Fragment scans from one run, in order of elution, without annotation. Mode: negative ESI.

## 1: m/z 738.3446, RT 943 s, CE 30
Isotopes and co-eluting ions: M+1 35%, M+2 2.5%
147.300 81,
245.743 100

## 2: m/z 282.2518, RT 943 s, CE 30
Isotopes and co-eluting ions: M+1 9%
81.884 7,
83.097 6,
125.949 7,
282.252 100

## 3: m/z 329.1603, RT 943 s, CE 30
59.014 100,
66.597 22,
71.812 19,
201.988 23,
319.572 24,
329.163 57

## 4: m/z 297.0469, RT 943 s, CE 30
56.014 49,
121.030 66,
147.053 49,
297.047 100

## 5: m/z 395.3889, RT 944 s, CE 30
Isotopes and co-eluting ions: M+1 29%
395.254 1,
395.389 100

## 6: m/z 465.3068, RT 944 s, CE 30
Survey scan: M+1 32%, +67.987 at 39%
59.014 100,
81.917 20,
95.966 21,
334.926 22,
405.288 27,
448.152 25

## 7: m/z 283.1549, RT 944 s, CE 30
99.045 100

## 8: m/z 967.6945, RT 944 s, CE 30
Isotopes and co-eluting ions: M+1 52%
107.523 5,
107.635 1,
154.028 3,
298.070 1,
967.695 100

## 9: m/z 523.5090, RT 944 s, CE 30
61.988 52,
340.272 38,
423.829 31,
523.508 100

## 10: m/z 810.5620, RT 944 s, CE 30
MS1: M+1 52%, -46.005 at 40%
279.233 100,
280.237 4,
448.318 4,
466.331 8,
728.560 26,
729.563 4

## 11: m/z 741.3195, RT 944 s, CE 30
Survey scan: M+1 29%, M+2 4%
267.233 5,
277.217 13,
278.221 13,
279.233 100,
279.269 7,
281.249 33,
282.253 17,
283.258 6,
480.342 10,
632.569 4

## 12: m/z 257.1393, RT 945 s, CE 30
58.947 56,
87.009 86,
97.066 84,
153.092 57,
257.138 100

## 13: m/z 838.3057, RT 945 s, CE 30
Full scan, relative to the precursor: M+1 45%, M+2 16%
92.144 18,
94.143 18,
100.934 100,
115.777 20,
140.403 18,
158.976 53,
205.283 21,
296.397 17,
377.865 18

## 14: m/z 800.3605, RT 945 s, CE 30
121.029 33,
144.923 3,
281.249 5,
295.264 100,
295.307 4,
296.268 9,
403.261 3,
768.551 4

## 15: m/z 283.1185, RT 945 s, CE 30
282.254 2,
283.196 1,
283.264 100

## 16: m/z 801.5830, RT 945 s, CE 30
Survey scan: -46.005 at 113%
121.030 31,
203.239 8,
281.249 100,
295.264 93,
296.266 49,
441.819 10,
526.139 8,
583.176 9,
692.950 9,
801.582 25

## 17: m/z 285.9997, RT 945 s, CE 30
59.014 100,
157.196 20,
180.803 20,
275.839 19

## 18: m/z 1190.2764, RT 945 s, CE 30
314.583 86,
314.873 79,
347.597 85,
697.725 100

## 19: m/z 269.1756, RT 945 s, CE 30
72.993 55,
269.177 100

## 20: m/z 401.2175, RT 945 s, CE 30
59.014 100,
95.024 29,
152.864 29,
326.376 34

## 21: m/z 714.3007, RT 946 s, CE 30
140.012 2,
267.233 9,
281.249 100,
295.265 2,
432.290 2,
450.300 8

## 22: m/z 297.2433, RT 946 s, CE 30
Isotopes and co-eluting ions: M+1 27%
165.832 5,
297.243 100

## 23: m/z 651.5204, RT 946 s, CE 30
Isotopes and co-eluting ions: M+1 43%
107.602 84,
443.733 100

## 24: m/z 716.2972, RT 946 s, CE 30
140.012 4,
241.218 5,
269.249 35,
281.209 4,
281.249 100,
282.252 56,
283.256 7,
450.298 4,
451.303 6,
452.317 4

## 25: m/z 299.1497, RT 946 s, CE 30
59.014 98,
114.315 56,
299.153 100

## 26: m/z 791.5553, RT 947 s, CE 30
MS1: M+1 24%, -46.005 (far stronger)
279.233 100,
281.247 20,
295.263 20,
296.266 16,
728.575 17

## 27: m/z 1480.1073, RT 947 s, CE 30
279.233 100,
279.269 6,
280.236 4,
281.247 3,
448.320 4,
466.330 11,
728.562 35,
729.564 6,
758.644 4,
1480.126 7

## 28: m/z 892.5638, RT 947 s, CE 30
139.030 18,
279.234 100,
728.559 32,
836.654 18

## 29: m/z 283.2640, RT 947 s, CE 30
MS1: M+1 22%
83.050 1,
283.264 100

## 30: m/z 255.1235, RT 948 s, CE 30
159.061 55,
255.125 100

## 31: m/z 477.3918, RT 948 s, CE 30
59.014 81,
61.988 22,
74.010 14,
113.060 16,
330.199 17,
395.389 100,
477.395 19

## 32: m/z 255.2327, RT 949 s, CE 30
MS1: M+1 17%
255.125 1,
255.162 1,
255.197 11,
255.232 100,
255.260 1

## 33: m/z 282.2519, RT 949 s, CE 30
61.146 8,
63.692 7,
86.651 6,
106.352 6,
282.252 100

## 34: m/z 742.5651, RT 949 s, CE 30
78.959 6,
116.131 6,
279.234 15,
281.249 100,
282.252 98,
283.256 40,
296.270 12,
477.321 6,
478.319 10,
742.568 31

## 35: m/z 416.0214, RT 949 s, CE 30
59.014 100,
83.118 10,
153.889 9,
254.124 9

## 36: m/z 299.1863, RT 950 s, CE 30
59.014 100,
87.008 68,
155.073 45,
248.897 60

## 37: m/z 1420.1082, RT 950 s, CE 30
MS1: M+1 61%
163.814 37,
171.217 37,
194.885 45,
241.219 69,
279.233 100,
281.252 47,
386.044 41

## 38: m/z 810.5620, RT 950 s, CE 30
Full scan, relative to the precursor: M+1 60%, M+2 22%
202.130 3,
215.094 3,
279.233 100,
280.237 7,
448.324 3,
466.331 9,
728.557 26,
729.564 4

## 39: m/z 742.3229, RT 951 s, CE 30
267.231 5,
279.234 6,
281.209 5,
281.249 100,
282.252 73,
282.291 5,
283.255 10,
295.266 9,
296.268 4,
477.322 5

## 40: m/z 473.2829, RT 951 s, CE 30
59.014 31,
87.009 11,
99.046 6,
205.903 7,
473.283 100

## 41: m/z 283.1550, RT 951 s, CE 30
283.194 2,
283.264 100

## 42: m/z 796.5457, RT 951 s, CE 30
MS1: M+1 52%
267.233 7,
281.209 4,
281.249 100,
282.253 5,
432.291 3,
450.300 10,
714.544 26,
715.553 3

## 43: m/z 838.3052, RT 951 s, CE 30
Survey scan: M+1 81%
95.664 78,
107.923 81,
269.249 100,
319.876 91

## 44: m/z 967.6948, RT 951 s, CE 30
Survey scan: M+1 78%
967.697 100

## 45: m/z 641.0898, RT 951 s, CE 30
94.997 53,
127.143 22,
173.026 27,
255.234 100,
256.238 59,
543.055 32

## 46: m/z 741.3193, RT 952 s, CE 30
87.009 2,
140.012 2,
145.051 3,
281.249 100,
282.252 24,
295.264 12,
296.268 3,
458.302 4,
476.315 9,
477.323 3

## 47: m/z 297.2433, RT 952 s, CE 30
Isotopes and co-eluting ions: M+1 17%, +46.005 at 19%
55.003 3,
297.243 100

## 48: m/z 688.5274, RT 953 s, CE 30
118.079 11,
227.201 20,
241.217 100,
255.233 45,
464.310 11,
628.579 36

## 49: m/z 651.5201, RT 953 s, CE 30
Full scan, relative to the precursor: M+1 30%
82.318 100,
99.048 84,
100.528 86,
204.975 88,
256.929 88

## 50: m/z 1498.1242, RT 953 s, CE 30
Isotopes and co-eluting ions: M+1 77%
281.249 86,
282.253 17,
283.264 18,
305.248 100,
306.253 28,
464.316 10,
744.555 20,
745.563 15,
752.562 19,
753.562 17

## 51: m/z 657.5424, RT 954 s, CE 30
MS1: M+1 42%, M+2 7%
74.195 65,
597.555 100,
602.992 74

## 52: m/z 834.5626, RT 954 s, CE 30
168.043 31,
269.249 92,
283.264 93,
305.248 86,
311.294 10,
464.315 8,
752.560 20,
758.624 12,
759.629 60,
760.621 100

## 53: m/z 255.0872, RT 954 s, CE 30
244.877 100

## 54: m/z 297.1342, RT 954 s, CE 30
62.042 100

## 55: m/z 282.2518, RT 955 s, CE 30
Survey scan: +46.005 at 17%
63.708 7,
64.700 8,
72.602 7,
109.610 7,
148.273 7,
173.782 7,
204.762 7,
282.252 100

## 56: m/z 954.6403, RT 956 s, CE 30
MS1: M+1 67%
141.017 100,
295.264 9,
491.104 6,
528.553 6,
707.773 7

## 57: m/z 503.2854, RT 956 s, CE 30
59.014 100,
94.130 29,
104.858 29,
225.805 28

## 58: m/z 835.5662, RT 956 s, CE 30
168.044 40,
269.249 66,
270.253 30,
283.265 82,
284.268 26,
305.248 60,
306.252 43,
758.624 25,
760.636 100,
761.624 92

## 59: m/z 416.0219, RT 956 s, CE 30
59.014 100,
78.864 12,
89.272 10,
124.561 11,
224.653 12,
308.686 12

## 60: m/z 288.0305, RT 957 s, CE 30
59.014 100,
185.963 5,
203.973 13,
227.973 14,
228.981 4

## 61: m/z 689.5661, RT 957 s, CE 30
87.016 20,
103.024 21,
108.953 19,
241.218 100,
470.763 24,
490.204 20,
521.916 24,
525.300 19,
628.574 30,
629.581 81

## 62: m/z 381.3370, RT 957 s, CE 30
61.096 13,
71.521 14,
119.064 13,
129.935 13,
147.487 13,
251.586 14,
381.335 100

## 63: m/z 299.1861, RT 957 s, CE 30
59.014 100,
87.009 59,
99.045 35,
299.189 83

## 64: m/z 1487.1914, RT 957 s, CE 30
253.219 10,
267.233 100,
267.266 10,
268.237 27,
281.248 59,
282.253 23,
464.314 11,
635.654 8,
714.540 45,
715.549 31

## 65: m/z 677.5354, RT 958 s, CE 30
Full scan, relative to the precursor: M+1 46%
382.024 87,
468.174 100,
533.888 87,
633.576 91

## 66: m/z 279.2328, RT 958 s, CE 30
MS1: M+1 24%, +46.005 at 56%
70.331 8,
71.654 9,
78.714 9,
87.404 9,
87.435 10,
102.453 10,
279.233 100

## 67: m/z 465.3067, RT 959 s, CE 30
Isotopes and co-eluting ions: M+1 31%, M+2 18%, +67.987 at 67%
59.014 100,
90.840 16,
203.386 17,
377.129 14,
405.286 18

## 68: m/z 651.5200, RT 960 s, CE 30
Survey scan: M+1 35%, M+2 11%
100.068 100,
120.979 77,
449.469 86,
546.644 77

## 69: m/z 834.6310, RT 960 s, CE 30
168.043 20,
169.047 4,
170.048 4,
269.248 10,
283.264 11,
305.249 9,
757.622 12,
758.630 13,
759.631 29,
760.632 100

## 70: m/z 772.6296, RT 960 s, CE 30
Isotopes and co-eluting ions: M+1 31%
87.009 54,
122.985 63,
145.038 20,
145.050 100,
281.250 24,
295.265 89,
296.269 76,
297.272 37

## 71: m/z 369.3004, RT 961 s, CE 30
59.014 44,
59.896 24,
87.009 30,
93.924 22,
94.885 23,
369.295 100

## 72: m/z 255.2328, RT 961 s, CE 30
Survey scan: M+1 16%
87.009 1,
255.232 100

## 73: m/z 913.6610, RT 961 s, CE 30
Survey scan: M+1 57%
141.017 100,
168.044 5,
362.359 2,
393.970 2,
757.621 29,
758.625 5

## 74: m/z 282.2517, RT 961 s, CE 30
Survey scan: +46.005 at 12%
64.354 7,
64.839 8,
70.829 8,
77.318 8,
82.108 8,
133.106 8,
231.642 9,
282.252 100

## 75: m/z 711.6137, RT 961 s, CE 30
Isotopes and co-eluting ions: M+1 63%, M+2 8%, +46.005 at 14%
99.737 94,
101.072 100,
113.686 100,
174.153 84,
206.984 88

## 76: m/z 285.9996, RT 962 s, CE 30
59.014 100,
82.894 23,
267.196 38

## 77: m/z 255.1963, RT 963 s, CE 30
255.087 1,
255.123 1,
255.163 1,
255.197 10,
255.232 100,
255.260 1

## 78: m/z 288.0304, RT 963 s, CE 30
59.014 100,
185.963 6,
203.973 10,
227.973 14,
228.982 4

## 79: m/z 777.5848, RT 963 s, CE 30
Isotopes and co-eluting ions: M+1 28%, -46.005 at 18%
100.934 35,
285.995 33,
653.566 97,
695.586 100,
717.569 63

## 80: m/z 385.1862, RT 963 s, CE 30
59.014 100,
76.003 58,
113.061 86,
385.189 62

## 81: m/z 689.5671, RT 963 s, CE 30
83.934 17,
86.923 18,
100.934 24,
160.152 16,
194.872 23,
241.216 100,
255.234 59

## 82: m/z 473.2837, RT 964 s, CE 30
59.014 22,
99.045 6,
143.072 7,
161.897 6,
473.283 100

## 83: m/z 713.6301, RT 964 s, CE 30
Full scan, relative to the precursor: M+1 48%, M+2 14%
213.765 2,
255.234 5,
267.196 4,
267.233 100,
281.247 12,
296.929 2,
424.279 2,
425.394 2,
446.302 5,
464.314 7

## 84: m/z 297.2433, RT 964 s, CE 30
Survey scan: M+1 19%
85.880 5,
297.244 100

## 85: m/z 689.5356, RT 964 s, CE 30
122.983 19,
227.203 31,
241.216 100,
255.234 71

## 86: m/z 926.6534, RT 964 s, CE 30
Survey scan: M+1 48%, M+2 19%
101.025 6,
119.035 4,
141.017 100,
380.356 3,
604.563 16,
622.578 10,
784.630 31,
785.633 4,
806.614 21,
807.613 5

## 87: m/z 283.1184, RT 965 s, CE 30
239.202 100

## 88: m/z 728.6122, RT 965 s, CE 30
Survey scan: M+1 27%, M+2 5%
100.113 3,
267.233 40,
268.237 4,
279.233 100,
280.238 8,
281.248 28,
282.253 4,
319.824 3,
448.320 4,
466.333 7

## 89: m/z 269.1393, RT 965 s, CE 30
57.084 100

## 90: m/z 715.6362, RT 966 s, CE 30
267.233 46,
268.236 30,
281.248 100,
434.305 4,
452.314 9,
464.315 2,
465.319 3

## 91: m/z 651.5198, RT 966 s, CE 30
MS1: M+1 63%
70.337 77,
71.867 85,
82.527 74,
97.067 100,
108.600 75,
119.178 77,
125.803 66,
192.060 77

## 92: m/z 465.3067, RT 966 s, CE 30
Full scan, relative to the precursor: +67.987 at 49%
53.492 12,
59.014 100,
76.598 15,
93.575 14,
102.783 11,
135.586 14,
366.672 12,
405.282 29

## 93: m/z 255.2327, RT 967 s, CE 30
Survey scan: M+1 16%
87.009 1,
255.232 100

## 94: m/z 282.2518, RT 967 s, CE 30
131.946 7,
151.441 8,
192.898 8,
282.252 100

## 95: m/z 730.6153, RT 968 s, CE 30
140.012 39,
200.053 18,
267.235 30,
281.248 100,
625.913 20,
669.285 19

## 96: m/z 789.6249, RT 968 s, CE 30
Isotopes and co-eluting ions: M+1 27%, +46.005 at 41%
115.025 7,
121.029 98,
168.043 100,
169.047 17,
170.049 9

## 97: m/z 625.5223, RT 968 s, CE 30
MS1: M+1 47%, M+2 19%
74.784 100,
113.837 83,
119.824 76,
146.949 100,
561.798 87

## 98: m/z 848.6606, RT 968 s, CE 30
119.035 28,
168.044 59,
256.785 22,
257.228 22,
301.218 55,
301.715 20,
339.328 30,
626.588 21,
774.626 30,
788.639 100

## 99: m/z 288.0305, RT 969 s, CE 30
59.014 100,
185.963 4,
203.973 14,
227.973 16,
228.981 5

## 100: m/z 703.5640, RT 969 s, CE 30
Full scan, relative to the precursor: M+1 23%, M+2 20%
86.545 94,
266.062 90,
291.129 100,
641.027 88

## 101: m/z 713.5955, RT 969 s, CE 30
267.233 100,
446.305 4,
464.315 9

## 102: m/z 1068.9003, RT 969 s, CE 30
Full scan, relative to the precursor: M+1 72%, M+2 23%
315.108 16,
455.220 17,
530.746 17,
604.568 30,
622.585 21,
784.634 100,
922.378 19

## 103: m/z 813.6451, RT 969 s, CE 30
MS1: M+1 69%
260.160 11,
262.058 11,
267.234 42,
281.248 100,
295.264 65,
309.280 78,
339.328 18,
436.450 12,
527.965 11,
754.421 13

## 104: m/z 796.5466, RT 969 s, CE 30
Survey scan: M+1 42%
267.196 4,
267.233 100,
268.237 7,
279.233 13,
307.264 3,
337.312 4,
446.306 3,
464.316 9,
714.545 23,
715.538 3

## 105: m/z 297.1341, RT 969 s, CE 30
87.009 100

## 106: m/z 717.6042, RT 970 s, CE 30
267.233 46,
268.236 40,
269.240 9,
281.249 100,
282.252 77,
283.255 4,
435.310 4,
452.314 7,
453.317 8,
467.333 5

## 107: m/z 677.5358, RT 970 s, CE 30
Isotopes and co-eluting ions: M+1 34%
136.133 90,
526.766 100

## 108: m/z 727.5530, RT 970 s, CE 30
279.232 100,
280.237 15,
281.249 47,
667.608 34

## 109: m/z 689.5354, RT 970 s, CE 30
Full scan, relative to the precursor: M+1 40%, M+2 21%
241.217 80,
373.740 100,
486.576 91

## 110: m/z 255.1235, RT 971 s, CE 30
195.068 62,
255.124 100

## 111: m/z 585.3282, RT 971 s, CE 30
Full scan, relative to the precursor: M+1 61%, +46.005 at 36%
62.181 6,
64.132 6,
104.204 5,
159.085 100,
159.272 6,
162.832 6,
183.659 6,
508.912 6

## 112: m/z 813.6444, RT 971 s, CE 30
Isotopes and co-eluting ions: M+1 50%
267.234 76,
281.249 100,
295.264 33,
309.279 23

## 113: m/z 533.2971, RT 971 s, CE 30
57.035 89,
59.014 100,
105.850 77,
302.978 80

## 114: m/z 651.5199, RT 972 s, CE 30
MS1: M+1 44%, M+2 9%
73.447 91,
79.267 88,
96.567 98,
173.082 90,
177.268 88,
227.555 100

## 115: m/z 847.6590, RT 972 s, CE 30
168.043 69,
255.233 16,
607.581 17,
773.613 67,
787.630 100

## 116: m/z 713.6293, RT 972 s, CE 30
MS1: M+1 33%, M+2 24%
267.233 100,
446.303 4,
464.315 8

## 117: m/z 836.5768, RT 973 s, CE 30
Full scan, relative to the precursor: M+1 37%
125.950 4,
168.043 4,
305.249 100,
306.251 9,
448.320 6,
466.333 10,
754.576 25,
755.574 5

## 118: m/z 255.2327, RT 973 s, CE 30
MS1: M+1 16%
87.008 1,
255.232 100

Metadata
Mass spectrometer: Thermo Orbitrap ID-X Tribrid
Method: negative mode lipidomics, C18
Run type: pooled QC
Run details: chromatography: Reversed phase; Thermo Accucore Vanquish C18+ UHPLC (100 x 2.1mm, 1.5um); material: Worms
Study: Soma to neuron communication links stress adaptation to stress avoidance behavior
